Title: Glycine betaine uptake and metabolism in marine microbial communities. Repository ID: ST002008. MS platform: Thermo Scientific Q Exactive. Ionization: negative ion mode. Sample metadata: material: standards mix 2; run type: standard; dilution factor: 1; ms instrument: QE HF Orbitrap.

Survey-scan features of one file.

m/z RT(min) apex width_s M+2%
106.040 11.70 4.5e6 8 -
107.035 11.70 1.8e6 4 -
90.970 11.70 1.6e6 21 -
60.983 11.70 1.5e6 10 -
132.056 11.70 9.7e5 8 -
109.040 11.70 9.1e5 9 -
90.970 11.84 1.7e6 19 -
60.983 11.86 1.2e6 11 -
74.993 11.94 1.8e6 124 -
60.983 11.94 1.4e6 15 -
146.045 11.95 8.7e5 13 -
61.001 11.98 1.4e6 22 -
152.002 12.00 8.6e5 14 -
346.056 12.05 1.8e6 13 -
138.022 12.06 5.6e6 14 -
203.056 12.08 8.5e5 12 -
106.040 12.20 7.1e6 4 -
107.035 12.20 2.3e6 4 -
109.040 12.20 1.7e6 5 -
132.056 12.20 1.3e6 6 -
83.024 12.20 1.2e6 6 -
145.051 12.20 1.2e6 6 -
91.029 12.20 7.5e5 6 -
662.103 12.22 1.2e6 11 -
60.983 12.25 1.0e6 13 -
60.983 12.28 1.5e6 24 -
225.099 12.31 3.4e6 11 -
61.017 12.37 9.3e5 8 -
90.970 12.42 1.5e6 24 -
118.022 12.43 1.7e6 4 -
60.008 12.45 1.8e6 56 -
60.983 12.46 1.5e6 17 -
167.997 12.51 2.4e6 14 -
117.018 12.53 1.0e8 11 1
73.028 12.53 7.8e6 11 -
99.008 12.53 1.9e6 12 -
60.984 12.57 1.0e6 7 -
558.065 12.57 1.0e6 10 -
61.000 12.59 1.4e6 31 -
61.001 12.62 1.1e6 6 -
171.006 12.66 1.1e6 14 -
341.109 12.73 3.4e6 12 -
60.983 12.73 1.2e6 7 -
60.870 12.73 7.5e5 14 -
606.075 12.77 2.1e6 11 7
60.996 12.79 7.2e6 23 -
60.983 12.82 1.6e6 22 -
106.040 12.85 5.4e6 11 -
107.035 12.85 1.9e6 11 -
145.051 12.85 1.2e6 7 -
61.017 12.85 7.5e5 17 -
61.000 12.87 1.5e6 9 -
90.970 12.91 1.5e6 66 -
60.988 12.93 6.8e6 64 -
107.035 13.02 2.4e6 4 -
145.051 13.02 1.1e6 5 -
60.983 13.04 1.3e6 7 -
60.983 13.15 1.5e6 11 -
145.051 13.15 9.1e5 6 -
305.088 13.19 3.0e6 10 -
61.001 13.24 1.5e6 25 -
61.017 13.24 8.7e5 4 -
259.023 13.33 1.3e6 13 -
186.947 13.35 1.2e7 13 35
150.970 13.35 3.8e6 13 -
61.001 13.37 1.6e6 17 -
109.040 13.38 2.0e6 16 -
60.983 13.38 1.4e6 7 -
65.013 13.38 1.2e6 7 -
68.013 13.38 8.8e5 7 -
163.062 13.38 7.1e5 17 -
92.024 13.38 6.9e5 12 -
106.040 13.44 6.3e6 17 -
107.035 13.44 2.5e6 16 -
83.024 13.44 1.3e6 17 -
132.056 13.44 1.3e6 25 -
221.060 13.44 9.8e5 14 -
145.051 13.44 8.9e5 16 -
91.029 13.44 8.5e5 26 -
565.048 13.54 2.1e6 11 5
60.983 13.57 1.6e6 8 -
90.970 13.65 1.4e6 7 -
61.000 13.72 1.6e6 34 -
60.983 13.77 1.5e6 6 -
90.970 13.82 1.4e6 10 -
74.993 13.85 1.6e6 7 -
60.983 13.85 1.5e6 5 -
362.051 13.86 9.1e5 14 -
138.970 13.88 2.1e6 5 -
94.980 13.88 1.6e6 5 -
90.970 13.88 1.5e6 4 -
106.040 13.94 3.5e6 4 -
94.980 13.94 2.3e6 4 -
90.970 13.94 1.3e6 8 -
60.008 13.96 1.7e6 169 -
138.970 13.97 4.6e6 10 -
60.996 14.00 7.5e6 35 -
107.035 14.13 2.1e6 13 -
145.051 14.13 8.9e5 9 -
65.013 14.13 8.1e5 4 -
96.959 14.14 9.5e6 23 -
61.002 14.18 9.8e5 5 -
106.040 14.19 6.5e6 19 -
60.988 14.22 7.4e6 119 -
60.983 14.24 1.4e6 13 -
83.024 14.25 1.3e6 16 -
61.000 14.28 1.6e6 56 -
90.970 14.30 1.3e6 17 -
344.041 14.32 1.1e6 11 -
166.965 14.33 2.7e6 12 -
689.089 14.33 1.6e6 12 -
60.996 14.42 6.8e6 23 -
60.983 14.44 1.3e6 12 -
145.051 14.44 8.6e5 9 -
90.970 14.52 1.4e6 13 -
90.970 14.57 1.3e6 7 -
94.992 14.60 9.2e5 26 -
611.145 14.64 7.8e5 13 -
90.970 14.69 1.2e6 5 -
61.001 14.72 1.4e6 14 -
60.870 14.72 7.0e5 21 -
60.983 14.75 1.4e6 10 -
74.993 14.86 1.8e6 66 -
60.983 14.91 1.5e6 12 -
145.051 14.96 1.0e6 22 -
135.944 15.08 1.1e6 113 -
60.983 15.10 1.5e6 9 -
106.040 15.13 9.2e6 4 -
107.035 15.13 3.7e6 4 -
132.056 15.13 2.0e6 4 -
145.051 15.13 1.4e6 4 -
91.029 15.13 1.2e6 4 -
131.035 15.13 1.1e6 6 -
118.040 15.13 1.0e6 5 -
148.051 15.13 8.4e5 5 -
130.040 15.13 8.3e5 5 -
163.062 15.13 8.2e5 4 -
136.051 15.13 7.9e5 4 -
121.051 15.13 7.7e5 5 -
171.067 15.13 7.5e5 5 -
120.056 15.13 7.3e5 4 -
122.035 15.13 7.1e5 6 -
133.051 15.13 7.1e5 5 -
106.040 15.25 7.1e6 3 -
107.035 15.25 3.1e6 7 -
109.040 15.25 2.2e6 7 -
83.024 15.25 2.0e6 4 -
60.983 15.25 1.5e6 20 -
145.051 15.25 1.2e6 6 -
65.013 15.25 8.7e5 8 -
136.051 15.25 7.7e5 6 -
116.928 15.27 8.6e5 167 -
90.970 15.43 1.5e6 8 -
83.024 15.44 1.6e6 4 -
60.996 15.51 6.8e6 54 -
61.001 15.52 1.6e6 20 -
60.983 15.61 1.5e6 15 -
60.870 15.63 7.6e5 25 -
106.040 15.72 4.9e6 4 -
107.035 15.72 2.1e6 4 -
145.051 15.72 9.2e5 6 -
91.029 15.72 7.8e5 4 -
109.040 15.74 1.8e6 4 -
83.024 15.74 1.6e6 4 -
60.983 15.77 1.5e6 16 -
60.870 15.77 7.9e5 11 -
65.013 15.80 1.1e6 6 -
61.000 15.85 1.6e6 26 -
61.017 15.86 9.8e5 7 -
60.967 15.86 9.2e5 9 -
61.001 15.89 1.5e6 8 -
60.988 15.91 7.7e6 48 -
90.970 15.92 1.4e6 13 -
61.995 15.96 1.1e7 881 -
94.992 16.00 1.9e6 67 -
60.983 16.00 1.6e6 22 -
61.000 16.08 1.5e6 20 -
83.024 16.10 1.3e6 6 -
145.051 16.10 7.5e5 5 -
60.008 16.13 1.8e6 354 -
60.996 16.16 7.6e6 53 -
90.970 16.20 1.4e6 11 -
61.017 16.26 1.0e6 6 -
60.967 16.26 7.2e5 12 -
107.035 16.31 2.4e6 5 -
94.992 16.31 2.3e6 16 -
145.051 16.31 1.1e6 5 -
132.056 16.34 1.7e6 9 -
131.035 16.34 7.0e5 6 -
61.115 16.35 7.9e5 22 -
60.870 16.35 7.8e5 11 -
74.993 16.37 1.9e6 105 -
60.988 16.48 6.8e6 16 -
145.051 16.52 8.7e5 10 -
60.870 16.59 7.4e5 15 -
94.992 16.60 2.6e6 18 -
60.983 16.62 1.6e6 11 -
60.996 16.68 7.4e6 12 -
61.001 16.71 1.5e6 60 -
60.983 16.74 1.7e6 7 -
